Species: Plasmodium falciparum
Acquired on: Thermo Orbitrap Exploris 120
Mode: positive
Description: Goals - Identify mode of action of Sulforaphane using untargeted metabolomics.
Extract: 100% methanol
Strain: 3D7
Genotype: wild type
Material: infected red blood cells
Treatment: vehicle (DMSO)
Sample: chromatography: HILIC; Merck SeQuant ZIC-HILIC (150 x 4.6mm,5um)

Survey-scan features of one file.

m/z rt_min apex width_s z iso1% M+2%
88.039 11.57 6.3e5 10 - - -
194.085 11.57 4.8e5 36 - - -
171.100 11.57 4.2e5 18 - - -
340.271 11.57 4.1e5 15 - - -
213.095 11.57 4.1e5 11 - - -
566.428 11.57 2.3e5 11 - - -
176.128 11.57 2.2e5 69 - - -
458.197 11.59 2.6e5 10 - - -
333.151 11.59 2.5e5 19 - - -
398.325 11.60 1.7e6 62 - - -
418.205 11.60 1.3e6 13 1 23 -
651.146 11.60 5.7e5 16 - - -
211.084 11.60 5.2e5 17 - - -
487.205 11.60 4.0e5 14 - - -
266.220 11.60 4.0e5 19 - - -
497.337 11.60 3.5e5 65 - - -
836.178 11.60 3.2e5 7 - - -
457.169 11.60 2.9e5 15 - - -
331.254 11.60 2.8e5 31 - - -
288.082 11.60 2.6e5 21 - - -
342.265 11.60 2.4e5 5 - - -
495.124 11.60 2.3e5 7 - - -
340.245 11.62 5.0e5 12 - - -
116.034 11.62 3.3e5 19 - - -
229.182 11.62 3.0e5 14 - - -
355.223 11.62 2.9e5 58 - - -
257.153 11.62 2.8e5 30 - - -
763.604 11.62 2.7e5 23 - - -
137.046 11.62 2.7e5 13 - - -
111.055 11.62 2.2e5 26 - - -
391.157 11.63 1.2e6 14 - - -
882.466 11.63 5.4e5 5 - - -
794.321 11.63 4.4e5 7 - - -
532.121 11.63 2.6e5 5 - - -
482.092 11.63 2.2e5 8 - - -
315.159 11.65 1.8e6 15 1 12 -
340.273 11.65 6.7e5 23 2 36 -
212.102 11.65 5.1e5 22 - - -
679.550 11.65 5.1e5 23 - - -
285.743 11.65 4.3e5 10 - - -
507.182 11.65 3.1e5 9 - - -
285.035 11.65 3.1e5 12 - - -
329.193 11.65 2.6e5 13 - - -
697.212 11.65 2.2e5 8 - - -
461.199 11.66 3.2e5 7 - - -
203.114 11.68 5.4e5 14 - - -
371.036 11.68 5.3e5 12 - - -
476.297 11.68 4.5e5 11 - - -
836.074 11.68 4.1e5 9 - - -
390.198 11.68 3.8e5 14 - - -
228.173 11.68 3.7e5 54 - - -
288.119 11.68 2.6e5 14 - - -
481.108 11.68 2.6e5 7 - - -
330.239 11.69 5.0e5 13 - - -
556.407 11.69 4.0e5 12 - - -
177.025 11.69 4.0e5 12 - - -
116.071 11.71 3.3e5 64 - - -
444.191 11.71 2.9e5 16 - - -
248.160 11.72 6.8e5 15 - - -
134.064 11.72 2.9e5 10 - - -
299.220 11.72 2.3e5 13 - - -
74.096 11.74 1.6e6 21 - - -
231.091 11.74 1.1e6 7 - - -
88.076 11.74 9.6e5 130 - - -
414.164 11.74 7.8e5 13 1 21 -
155.043 11.74 6.0e5 13 - - -
231.107 11.74 3.9e5 10 - - -
679.481 11.74 3.2e5 15 - - -
80.049 11.74 2.7e5 26 - - -
70.064 11.74 2.6e5 25 - - -
475.873 11.74 2.3e5 30 - - -
112.087 11.75 8.1e5 39 - - -
679.473 11.75 5.5e5 58 - - -
87.055 11.75 4.7e5 16 - - -
330.073 11.75 3.9e5 23 - - -
340.747 11.75 3.2e5 30 - - -
309.129 11.75 2.9e5 15 - - -
369.225 11.75 2.8e5 24 - - -
307.212 11.75 2.6e5 33 - - -
226.180 11.75 2.4e5 62 - - -
446.323 11.75 2.4e5 40 - - -
331.111 11.75 2.3e5 10 - - -
616.177 11.77 2.1e6 27 1 43 -
724.570 11.77 1.7e6 28 1 40 -
75.613 11.77 1.1e6 34 - - -
253.080 11.77 6.0e5 11 - - -
359.156 11.77 5.2e5 12 - - -
794.472 11.77 3.9e5 21 - - -
186.124 11.77 3.9e5 58 - - -
213.095 11.77 3.7e5 5 - - -
790.560 11.77 3.2e5 17 - - -
412.797 11.77 3.1e5 10 - - -
131.118 11.77 2.9e5 77 - - -
195.123 11.77 2.7e5 59 - - -
326.049 11.77 2.7e5 24 - - -
459.248 11.77 2.6e5 13 - - -
598.418 11.77 2.4e5 37 - - -
358.122 11.77 2.3e5 10 - - -
232.095 11.78 9.6e5 11 - - -
185.116 11.78 5.1e5 20 - - -
679.550 11.78 4.3e5 10 - - -
457.266 11.78 4.3e5 13 - - -
469.339 11.78 3.2e5 54 - - -
340.774 11.78 3.1e5 11 - - -
348.773 11.78 2.9e5 45 - - -
198.149 11.78 2.6e5 49 - - -
542.428 11.78 2.2e5 16 - - -
231.090 11.80 1.1e6 11 - - -
158.165 11.80 4.9e5 24 - - -
213.048 11.80 4.0e5 11 - - -
372.117 11.80 2.9e5 5 - - -
276.196 11.81 1.3e6 67 - - -
128.071 11.81 6.8e5 58 - - -
272.233 11.81 6.2e5 36 - - -
209.165 11.81 6.0e5 61 - - -
212.102 11.81 4.3e5 22 - - -
451.094 11.81 3.1e5 12 - - -
100.076 11.81 3.0e5 61 - - -
91.095 11.81 2.8e5 26 - - -
205.082 11.81 2.3e5 20 - - -
76.076 11.81 2.2e5 26 - - -
191.066 11.83 1.0e6 10 - - -
235.092 11.83 4.7e5 13 - - -
231.110 11.83 2.6e5 11 - - -
341.764 11.84 1.5e6 54 - - -
340.246 11.84 6.8e5 18 - - -
835.968 11.84 4.6e5 28 - - -
178.059 11.84 2.8e5 20 - - -
207.124 11.84 2.6e5 54 - - -
285.175 11.86 1.1e6 16 - - -
283.046 11.86 5.0e5 9 - - -
462.851 11.86 4.7e5 13 - - -
756.735 11.86 3.5e5 5 - - -
277.199 11.86 2.7e5 54 - - -
836.180 11.87 5.2e5 9 - - -
342.265 11.87 2.3e5 19 - - -
432.307 11.89 8.1e5 38 1 27 -
305.027 11.89 5.7e5 8 - - -
227.169 11.89 3.7e5 26 - - -
756.545 11.89 3.5e5 6 - - -
410.769 11.89 3.4e5 11 - - -
495.259 11.89 3.4e5 15 - - -
353.114 11.89 2.3e5 9 - - -
453.327 11.90 7.2e5 21 - - -
185.990 11.90 6.2e5 13 - - -
327.009 11.90 4.5e5 12 - - -
227.168 11.90 3.6e5 28 - - -
340.277 11.90 3.6e5 13 - - -
341.218 11.90 3.5e5 22 - - -
340.749 11.90 3.1e5 23 - - -
243.170 11.90 2.9e5 43 - - -
398.215 11.92 3.2e5 14 - - -
114.091 11.92 3.2e5 35 - - -
319.272 11.92 3.0e5 58 - - -
175.119 11.92 2.6e5 17 - - -
275.172 11.92 2.3e5 14 - - -
348.991 11.92 2.3e5 9 - - -
164.008 11.93 5.9e5 16 - - -
794.370 11.93 5.5e5 18 - - -
303.178 11.93 5.1e5 12 - - -
340.242 11.93 3.5e5 15 - - -
453.317 11.93 3.3e5 23 - - -
526.373 11.93 3.2e5 40 - - -
340.282 11.93 2.8e5 23 - - -
113.071 11.93 2.5e5 55 - - -
340.773 11.93 2.5e5 13 - - -
74.096 11.95 1.9e6 63 - - -
89.071 11.95 1.7e6 45 - - -
319.072 11.95 1.2e6 12 - - -
418.291 11.95 7.3e5 29 - - -
389.255 11.95 4.2e5 59 - - -
722.246 11.95 3.6e5 7 - - -
454.848 11.95 3.2e5 19 - - -
934.317 11.95 2.7e5 8 - - -
445.165 11.97 2.1e6 11 1 15 9
250.051 11.97 9.1e5 16 - - -
159.076 11.97 8.6e5 15 - - -
235.080 11.97 8.5e5 12 - - -
76.039 11.97 6.8e5 11 - - -
265.886 11.97 6.3e5 35 - - -
72.044 11.97 5.4e5 46 - - -
341.054 11.97 4.2e5 10 - - -
782.570 11.97 3.7e5 30 - - -
417.138 11.97 3.5e5 17 - - -
542.220 11.97 3.3e5 14 - - -
377.620 11.97 2.9e5 6 - - -
887.184 11.97 2.3e5 5 - - -
198.085 11.98 1.2e6 10 - - -
610.233 11.98 6.0e5 9 1 29 -
207.972 11.98 5.7e5 9 - - -
128.953 11.98 5.3e5 7 - - -
247.965 11.98 3.2e5 7 - - -
319.162 11.98 2.8e5 10 - - -
180.105 11.98 2.7e5 44 - - -
810.599 11.98 2.4e5 13 - - -
193.134 11.98 2.4e5 55 - - -
340.273 12.00 7.1e5 25 2 31 -
794.320 12.00 5.4e5 13 - - -
882.355 12.00 4.4e5 5 - - -
415.619 12.00 4.2e5 5 - - -
250.093 12.00 3.8e5 10 - - -
413.790 12.01 4.4e5 37 - - -
236.073 12.01 4.3e5 13 - - -
229.182 12.01 3.4e5 23 - - -
234.918 12.01 2.4e5 4 - - -
475.827 12.01 2.3e5 14 - - -
597.161 12.03 8.8e5 7 1 25 -
732.251 12.03 3.8e5 12 - - -
225.132 12.03 3.3e5 70 - - -
835.917 12.03 3.0e5 10 - - -
213.095 12.03 2.7e5 10 - - -
333.169 12.04 9.3e5 13 - - -
794.571 12.04 5.1e5 8 - - -
756.449 12.04 2.9e5 22 - - -
405.200 12.04 2.7e5 18 - - -
882.189 12.04 2.4e5 7 - - -
143.154 12.04 2.3e5 49 - - -
502.251 12.06 1.1e6 10 1 30 -
227.677 12.06 9.8e5 51 - - -
453.323 12.06 6.9e5 72 - - -
389.132 12.06 6.6e5 15 - - -
836.127 12.06 5.0e5 5 - - -
836.020 12.06 4.5e5 23 - - -
212.089 12.06 3.7e5 22 - - -
213.123 12.06 3.4e5 56 - - -
409.167 12.06 3.2e5 5 - - -
186.912 12.06 3.2e5 5 - - -
343.307 12.06 2.7e5 48 - - -
614.181 12.06 2.3e5 28 - - -
333.151 12.06 2.2e5 12 - - -
212.102 12.07 3.2e5 14 - - -
836.075 12.09 3.7e5 9 - - -
837.232 12.09 3.2e5 9 - - -
790.621 12.09 2.4e5 7 - - -
735.573 12.10 2.9e5 8 - - -
380.858 12.10 2.2e5 7 - - -
122.081 12.12 2.2e6 5 - - -
146.980 12.12 8.3e5 65 - - -
298.097 12.12 2.9e5 19 - - -
88.039 12.12 2.5e5 11 - - -
309.095 12.12 2.3e5 6 - - -
318.203 12.13 5.1e5 10 - - -
118.061 12.13 3.3e5 9 - - -
285.241 12.15 9.8e5 63 - - -
130.159 12.15 5.1e5 59 - - -
835.862 12.15 3.2e5 4 - - -
192.032 12.15 3.0e5 16 - - -
338.902 12.15 2.5e5 9 - - -
158.096 12.15 2.2e5 43 - - -
447.068 12.17 1.8e6 10 1 14 -
324.059 12.17 4.5e5 24 - - -
556.838 12.17 3.4e5 8 - - -
676.797 12.17 3.1e5 10 - - -
270.083 12.18 7.2e5 16 - - -
262.140 12.18 5.8e5 13 - - -
836.232 12.18 4.0e5 8 - - -
756.544 12.18 2.4e5 6 - - -
240.925 12.20 5.5e5 13 - - -
360.884 12.21 7.9e5 11 - - -
458.861 12.21 6.8e5 12 - - -
578.820 12.21 4.8e5 10 - - -
698.779 12.21 3.5e5 10 - - -
796.756 12.21 3.0e5 8 - - -
756.641 12.21 2.9e5 10 - - -
227.168 12.21 2.9e5 21 - - -
382.866 12.23 1.8e6 14 - - -
480.843 12.23 9.7e5 14 - - -
600.802 12.23 9.1e5 10 - - -
508.003 12.23 6.2e5 14 - - -
215.175 12.23 3.8e5 67 - - -
227.168 12.23 2.6e5 31 - - -
348.140 12.23 2.6e5 13 - - -
229.182 12.23 2.5e5 17 - - -
130.097 12.23 2.4e5 39 - - -
142.948 12.24 2.1e6 9 - - -
464.335 12.24 1.3e6 38 2 63 -
502.825 12.24 7.9e5 11 - - -
622.784 12.24 6.9e5 11 - - -
453.327 12.24 5.8e5 16 - - -
396.219 12.24 4.2e5 13 - - -
720.762 12.24 3.9e5 8 - - -
360.256 12.24 3.9e5 23 - - -
742.743 12.26 5.5e5 7 - - -
340.249 12.26 4.3e5 13 - - -
234.145 12.26 3.6e5 15 - - -
372.545 12.26 3.1e5 12 - - -
818.737 12.26 3.0e5 13 - - -
227.170 12.26 2.9e5 6 - - -
862.701 12.26 2.4e5 6 - - -
144.982 12.27 1.8e6 73 - - -
404.848 12.27 7.4e5 8 - - -
644.766 12.27 3.2e5 6 - - -
304.162 12.27 2.7e5 18 - - -
764.724 12.27 2.2e5 5 - - -
142.948 12.29 2.2e6 7 - - -
284.889 12.29 9.4e5 8 - - -
340.274 12.29 4.4e5 22 - - -
524.807 12.29 4.4e5 6 - - -
621.384 12.29 4.4e5 16 - - -
453.316 12.29 2.2e5 5 - - -
284.172 12.30 6.2e5 11 - - -
426.830 12.30 4.4e5 6 - - -
448.812 12.30 3.5e5 7 - - -
352.755 12.30 2.9e5 25 - - -
546.788 12.30 2.6e5 5 - - -
306.871 12.32 8.5e5 7 - - -
412.835 12.32 2.3e5 6 - - -
760.220 12.32 2.2e5 139 - - -
164.930 12.33 1.6e6 15 - - -
328.853 12.33 4.6e5 5 - - -
279.093 12.33 2.9e5 65 - - -
538.163 12.33 2.8e5 36 - - -
186.912 12.35 1.5e6 16 - - -
226.904 12.35 1.3e6 16 - - -
744.083 12.35 1.0e6 14 1 27 -
266.897 12.35 8.9e5 17 - - -
78.056 12.35 4.6e5 94 - - -
158.165 12.35 3.2e5 34 - - -
795.470 12.35 2.9e5 14 - - -
475.827 12.36 5.2e5 28 - - -
460.841 12.36 2.9e5 16 - - -
166.089 12.38 2.2e6 35 - - -
332.869 12.38 5.0e5 11 - - -
204.922 12.38 3.1e5 14 - - -
77.944 12.39 1.2e6 100 - - -
635.399 12.39 4.4e5 49 1 35 -
482.823 12.39 3.0e5 13 - - -
836.072 12.39 2.8e5 6 - - -
465.337 12.39 2.3e5 32 - - -
204.134 12.41 2.6e5 13 - - -
584.089 12.44 2.3e5 13 - - -
704.503 12.46 3.9e5 92 - - -
589.045 12.47 2.8e5 13 - - -
611.026 12.47 2.2e5 13 - - -
475.303 12.49 3.2e5 9 1 47 -
475.344 12.50 2.9e5 42 - - -
404.233 12.53 2.1e6 74 - - -
416.227 12.53 3.5e5 66 - - -
280.188 12.53 3.0e5 16 - - -
217.104 12.53 2.6e5 67 - - -
279.686 12.61 8.9e5 21 - - -
250.161 12.61 7.8e5 73 - - -
374.156 12.62 8.5e5 12 - - -
128.950 12.65 2.8e5 8 - - -
453.363 12.73 2.3e5 14 - - -
613.159 12.76 3.5e5 13 - - -
928.758 12.79 3.2e5 34 - - -
234.910 12.79 2.6e5 14 - - -
782.776 12.80 5.2e5 34 - - -
358.919 12.80 2.8e5 29 - - -
526.883 12.82 2.4e6 35 - - -
380.900 12.82 1.4e6 35 - - -
906.777 12.82 8.3e5 36 1 15 -
968.777 12.82 7.1e5 37 - - -
937.777 12.82 4.2e5 16 - - -
758.821 12.82 3.9e5 14 - - -
842.804 12.82 3.6e5 32 - - -
727.821 12.82 3.5e5 24 - - -
875.776 12.82 3.0e5 36 - - -
234.925 12.82 2.4e5 24 - - -
707.812 12.82 2.3e5 34 - - -
453.364 12.82 2.3e5 15 - - -
862.813 12.82 2.3e5 28 - - -
274.920 12.82 2.2e5 15 - - -
800.812 12.83 1.3e6 33 - - -
614.811 12.83 1.1e6 33 - - -
990.759 12.83 5.0e5 29 - - -
129.957 12.83 5.0e5 40 - - -
420.867 12.83 4.2e5 32 - - -
811.803 12.83 3.9e5 33 - - -
468.708 12.83 3.0e5 46 - - -
275.914 12.85 6.0e5 33 - - -
398.885 12.85 5.7e5 32 - - -
354.895 12.85 2.9e5 28 - - -
696.821 12.85 2.4e5 31 - - -
853.794 12.87 4.0e5 27 - - -
276.915 12.87 3.7e5 32 - - -
685.830 12.87 3.0e5 14 - - -
1012.741 12.87 2.5e5 25 - - -
1030.778 12.87 2.2e5 28 - - -
654.830 12.88 1.8e6 35 - - -
358.893 12.88 1.5e6 36 - - -
884.795 12.88 1.1e6 35 - - -
636.793 12.88 8.9e5 36 - - -
979.768 12.88 2.8e5 41 - - -
833.785 12.88 2.3e5 25 - - -
508.847 12.90 1.5e6 36 1 12 -
760.794 12.90 4.6e5 35 - - -
926.786 12.90 2.8e5 23 - - -
464.883 12.91 1.8e6 33 - - -
548.865 12.91 1.7e6 36 - - -
314.903 12.91 9.1e5 35 - - -
694.848 12.91 7.4e5 33 - - -
484.277 12.91 5.1e5 16 1 26 -
778.831 12.91 4.8e5 34 - - -
236.922 12.91 4.4e5 33 - - -
475.347 12.91 3.6e5 54 - - -
950.741 12.91 2.7e5 7 - - -
530.829 12.93 1.3e6 35 - - -
738.812 12.93 8.9e5 34 - - -
